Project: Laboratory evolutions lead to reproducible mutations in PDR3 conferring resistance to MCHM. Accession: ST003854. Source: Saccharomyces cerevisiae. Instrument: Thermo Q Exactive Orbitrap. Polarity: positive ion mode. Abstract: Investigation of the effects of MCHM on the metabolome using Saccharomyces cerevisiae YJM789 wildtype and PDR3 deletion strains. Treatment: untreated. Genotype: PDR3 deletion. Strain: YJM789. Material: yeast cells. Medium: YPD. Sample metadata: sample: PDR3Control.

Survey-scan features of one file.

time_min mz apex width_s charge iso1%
0.22 169.097 1.7e6 3 - -
0.22 256.176 1.7e6 5 - -
0.22 132.066 1.7e6 4 - -
0.22 112.018 1.3e6 3 - -
0.22 388.254 1.3e6 6 - -
0.22 110.021 1.1e6 3 - -
0.22 277.119 1.0e6 5 - -
0.22 261.131 8.9e5 5 - -
0.22 125.071 8.3e5 5 - -
0.22 132.532 8.1e5 4 - -
0.22 432.281 7.3e5 3 - -
0.22 305.158 6.3e5 5 - -
0.22 146.081 6.3e5 5 - -
0.22 156.066 6.2e5 2 - -
0.22 161.092 5.5e5 3 - -
0.22 212.149 5.2e5 5 - -
0.22 174.077 4.8e5 2 - -
0.22 148.061 4.7e5 14 - -
0.22 90.056 4.7e5 11 - -
0.22 234.134 4.6e5 2 - -
0.22 349.184 3.8e5 6 - -
0.22 261.145 3.8e5 3 - -
0.22 283.175 3.8e5 6 - -
0.22 129.103 3.7e5 5 - -
0.22 197.092 3.6e5 3 - -
0.22 217.065 3.6e5 2 - -
0.22 146.118 3.6e5 6 - -
0.22 205.098 3.6e5 2 - -
0.22 284.161 2.9e5 3 - -
0.22 90.508 2.9e5 3 - -
0.22 225.087 2.8e5 2 - -
0.22 229.065 2.7e5 2 - -
0.22 91.006 2.7e5 6 - -
0.22 316.130 2.6e5 2 - -
0.22 174.055 2.6e5 2 - -
0.22 340.187 2.6e5 3 - -
0.22 114.055 2.3e5 4 - -
0.22 295.129 2.2e5 3 - -
0.22 134.045 1.9e5 14 - -
0.24 118.050 3.9e5 5 - -
0.25 462.306 1.3e5 30 - -
0.25 418.280 1.0e5 26 - -
0.26 165.066 2.2e5 3 - -
0.26 434.275 1.2e5 27 - -
0.26 388.269 1.0e5 28 - -
0.26 422.276 9.4e4 19 - -
0.26 348.202 9.0e4 22 - -
0.26 378.213 7.6e4 3 - -
0.28 199.108 9.4e5 4 - -
0.28 188.074 2.6e5 3 - -
0.28 104.071 2.5e5 3 - -
0.29 196.108 1.1e6 3 - -
0.29 143.082 2.9e5 5 - -
0.29 183.113 2.5e5 5 - -
0.29 137.071 1.9e5 3 - -
0.29 127.087 1.4e5 6 - -
0.29 455.226 1.2e5 12 - -
0.29 453.210 1.1e5 8 - -
0.29 439.231 9.1e4 5 - -
0.30 242.100 3.0e5 5 - -
0.30 195.111 1.6e5 3 - -
0.30 385.184 1.4e5 12 - -
0.30 288.254 1.1e5 19 - -
0.30 145.109 1.1e5 14 - -
0.30 139.098 1.1e5 44 - -
0.30 112.051 7.9e4 5 - -
0.32 173.129 1.2e6 5 - -
0.32 84.045 6.6e5 5 - -
0.32 189.988 2.6e5 5 - -
0.32 174.014 2.5e5 6 - -
0.32 205.962 2.3e5 5 - -
0.32 159.113 1.8e5 5 - -
0.32 201.033 1.8e5 6 - -
0.32 399.200 1.2e5 10 - -
0.32 499.252 1.1e5 6 - -
0.32 497.236 8.8e4 5 - -
0.32 401.178 8.4e4 5 - -
0.33 144.066 1.1e6 6 - -
0.33 437.194 6.8e5 7 1 26
0.33 239.100 4.7e5 6 - -
0.33 211.108 4.5e5 6 - -
0.33 525.304 3.4e5 9 1 35
0.33 550.629 2.8e5 6 - -
0.33 523.325 2.8e5 7 - -
0.33 113.035 1.9e5 3 - -
0.33 471.220 1.8e5 9 - -
0.33 302.306 1.7e5 18 - -
0.33 397.184 1.6e5 8 - -
0.33 120.066 1.6e5 12 - -
0.33 569.382 1.6e5 5 - -
0.33 131.047 1.3e5 3 - -
0.33 397.220 1.3e5 11 - -
0.33 443.226 1.2e5 13 - -
0.33 341.158 1.2e5 7 - -
0.33 322.138 1.2e5 7 - -
0.33 441.210 1.1e5 10 - -
0.33 581.257 1.1e5 18 - -
0.33 459.221 1.1e5 9 - -
0.33 415.194 1.1e5 10 - -
0.33 411.199 1.0e5 8 - -
0.33 357.152 9.0e4 5 - -
0.33 353.157 8.8e4 5 - -
0.33 336.154 7.7e4 4 - -
0.35 162.076 7.6e5 6 - -
0.35 170.093 4.5e5 3 - -
0.35 123.048 2.6e5 3 - -
0.35 579.387 2.5e5 11 1 38
0.35 102.056 2.4e5 5 - -
0.35 267.078 2.3e5 7 - -
0.35 283.127 1.5e5 8 - -
0.35 272.259 1.2e5 16 - -
0.35 381.189 1.1e5 8 - -
0.35 258.077 1.1e5 5 - -
0.35 395.168 1.0e5 11 - -
0.35 127.051 8.6e4 6 - -
0.35 427.231 8.6e4 5 - -
0.35 270.316 8.1e4 24 - -
0.35 477.231 8.0e4 5 - -
0.36 185.092 1.7e6 3 1 9
0.36 124.059 1.5e6 3 - -
0.36 280.137 1.3e6 3 - -
0.36 229.119 1.1e6 10 - -
0.36 228.135 8.1e5 6 - -
0.36 217.119 5.0e5 7 - -
0.36 190.071 4.8e5 7 - -
0.36 140.068 3.0e5 10 - -
0.36 133.061 3.0e5 6 - -
0.36 157.097 2.6e5 4 - -
0.36 212.090 2.5e5 13 - -
0.36 262.119 2.0e5 5 - -
0.36 215.103 1.5e5 12 - -
0.36 187.108 1.3e5 3 - -
0.36 169.058 1.2e5 3 - -
0.36 369.189 1.2e5 26 - -
0.36 383.204 1.1e5 14 - -
0.36 388.233 1.0e5 19 - -
0.36 334.295 1.0e5 32 - -
0.36 350.218 1.0e5 22 - -
0.36 369.225 1.0e5 29 - -
0.36 254.112 9.6e4 6 - -
0.36 340.394 9.3e4 3 - -
0.36 416.264 9.2e4 16 - -
0.36 334.223 8.9e4 15 - -
0.36 367.173 8.9e4 7 - -
0.36 450.379 8.3e4 12 - -
0.36 466.265 8.3e4 6 - -
0.36 139.076 8.1e4 18 - -
0.36 247.129 8.1e4 6 - -
0.36 383.168 7.4e4 6 - -
0.37 146.060 2.3e6 5 1 9
0.37 147.077 7.4e5 6 - -
0.37 213.087 4.4e5 6 - -
0.37 176.038 2.2e5 11 - -
0.37 200.103 1.8e5 6 - -
0.37 232.129 1.6e5 11 - -
0.37 236.096 1.5e5 5 - -
0.37 203.103 1.3e5 9 - -
0.37 191.111 1.2e5 11 - -
0.37 260.067 1.2e5 3 - -
0.37 275.278 9.5e4 14 - -
0.37 318.280 8.8e4 15 - -
0.37 406.353 8.5e4 6 - -
0.37 378.213 8.0e4 6 - -
0.37 181.123 8.0e4 18 - -
0.37 99.045 7.8e4 5 - -
0.37 466.411 7.4e4 4 - -
0.39 277.086 4.4e5 11 - -
0.39 116.071 4.2e5 10 - -
0.39 257.051 1.7e5 3 - -
0.39 103.070 1.2e5 14 - -
0.39 314.342 1.1e5 14 - -
0.39 348.238 1.0e5 30 - -
0.39 69.046 7.6e4 14 - -
0.39 374.218 7.0e4 6 - -
0.40 207.186 2.2e6 4 - -
0.40 97.040 1.8e6 3 - -
0.40 201.233 1.0e6 3 - -
0.40 128.144 3.0e5 5 - -
0.40 234.035 1.2e5 3 - -
0.40 313.162 6.7e4 11 - -
0.41 199.108 1.6e6 5 1 9
0.41 190.108 1.4e6 13 - -
0.41 241.170 5.2e5 3 - -
0.41 213.124 5.0e5 5 - -
0.41 173.092 1.7e5 4 - -
0.41 190.993 1.6e5 10 - -
0.41 200.238 1.1e5 30 - -
0.41 244.206 9.3e4 26 - -
0.41 306.191 8.2e4 6 - -
0.43 227.155 2.0e6 4 1 15
0.43 167.155 1.0e6 3 - -
0.43 242.150 3.6e5 7 - -
0.43 205.170 3.4e5 3 - -
0.43 214.119 3.0e5 5 - -
0.43 158.191 1.2e5 32 - -
0.43 83.064 1.0e5 8 - -
0.43 268.212 8.1e4 12 - -
0.43 244.227 8.0e4 19 - -
0.43 196.126 8.0e4 12 - -
0.43 519.372 7.9e4 7 - -
